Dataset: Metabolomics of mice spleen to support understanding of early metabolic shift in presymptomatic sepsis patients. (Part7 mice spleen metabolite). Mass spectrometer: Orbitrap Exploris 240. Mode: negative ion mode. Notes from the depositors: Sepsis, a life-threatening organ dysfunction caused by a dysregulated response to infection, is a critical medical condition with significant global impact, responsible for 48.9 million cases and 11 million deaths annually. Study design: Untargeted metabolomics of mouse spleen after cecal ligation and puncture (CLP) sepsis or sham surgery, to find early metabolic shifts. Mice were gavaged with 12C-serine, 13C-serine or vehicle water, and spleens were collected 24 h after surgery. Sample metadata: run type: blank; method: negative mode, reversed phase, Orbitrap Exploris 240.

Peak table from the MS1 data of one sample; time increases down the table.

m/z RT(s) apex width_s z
219.951 488 6.3e4 3 -
514.894 488 6.1e4 12 -
474.781 488 5.2e4 29 -
284.878 488 3.3e4 4 -
347.841 488 3.1e4 11 -
407.879 488 2.9e4 6 -
348.839 488 2.9e4 11 -
159.008 488 2.6e4 9 -
161.045 488 2.4e4 7 -
464.880 488 2.3e4 4 -
482.811 488 2.2e4 8 -
223.901 489 8.1e4 3 -
141.913 489 4.2e4 51 -
327.906 489 4.1e4 43 -
104.929 489 4.1e4 45 -
744.784 489 4.0e4 40 -
386.859 489 3.5e4 11 -
159.893 489 3.1e4 5 -
105.017 489 2.7e4 5 -
121.923 489 2.7e4 10 -
388.890 490 2.4e4 10 -
462.889 490 8.0e4 39 -
130.984 490 4.8e4 51 -
678.796 490 3.5e4 26 -
483.792 490 3.0e4 16 -
602.765 490 2.9e4 14 -
157.863 490 2.8e4 10 -
405.848 490 2.7e4 17 -
256.921 490 2.4e4 10 -
166.994 490 2.4e4 14 -
398.887 491 3.2e4 5 -
149.004 491 2.8e4 13 -
219.951 492 9.3e4 11 -
212.911 492 9.0e4 3 -
163.897 492 8.7e4 34 -
200.859 492 5.1e4 11 -
174.926 492 4.5e4 43 -
127.942 492 4.3e4 36 -
163.978 492 4.2e4 11 -
187.873 492 3.6e4 4 -
793.691 492 3.4e4 30 -
201.866 492 3.3e4 3 -
397.139 492 3.1e4 5 -
182.902 492 3.1e4 5 -
343.893 492 3.0e4 9 -
122.894 492 8.0e4 62 -
690.750 492 4.2e4 34 -
199.900 492 4.2e4 50 -
147.942 492 3.5e4 38 -
176.949 492 3.5e4 11 -
117.000 492 3.4e4 30 -
256.868 492 3.0e4 21 -
611.718 492 2.9e4 4 -
488.779 492 2.5e4 13 -
357.922 492 2.4e4 10 -
114.949 492 2.4e4 9 -
306.859 492 2.2e4 7 -
478.777 493 5.4e4 61 -
295.137 493 4.7e4 11 -
158.893 493 4.3e4 33 -
496.790 493 3.9e4 38 -
790.696 493 3.4e4 11 -
598.780 493 3.3e4 13 -
673.742 493 3.0e4 5 -
522.776 493 2.8e4 11 -
477.778 493 2.7e4 13 -
217.872 493 2.7e4 7 -
147.935 493 2.5e4 6 -
512.167 493 2.5e4 11 -
223.901 494 9.6e4 13 -
542.822 494 8.8e4 82 -
204.018 494 4.5e4 52 -
318.798 494 4.5e4 46 -
342.854 494 4.2e4 41 -
251.938 494 4.0e4 14 -
437.222 494 3.3e4 7 -
262.858 494 3.2e4 5 -
488.808 494 2.8e4 17 -
186.114 494 2.8e4 6 -
89.941 494 2.7e4 7 -
495.790 494 2.2e4 3 -
221.843 494 3.8e4 26 -
538.801 494 2.8e4 11 -
211.911 494 2.7e4 20 -
324.846 494 2.6e4 8 -
231.939 494 2.3e4 8 -
102.934 495 9.2e4 8 -
308.864 495 4.4e4 20 -
189.889 495 4.0e4 27 -
617.767 495 3.3e4 12 -
141.936 495 3.1e4 14 -
768.689 495 2.4e4 5 -
199.887 496 5.4e4 55 -
747.692 496 4.8e4 66 -
333.864 496 3.4e4 6 -
426.103 496 3.2e4 12 -
414.851 496 3.0e4 3 -
125.870 496 2.9e4 26 -
248.922 496 2.7e4 4 -
552.776 496 2.2e4 5 -
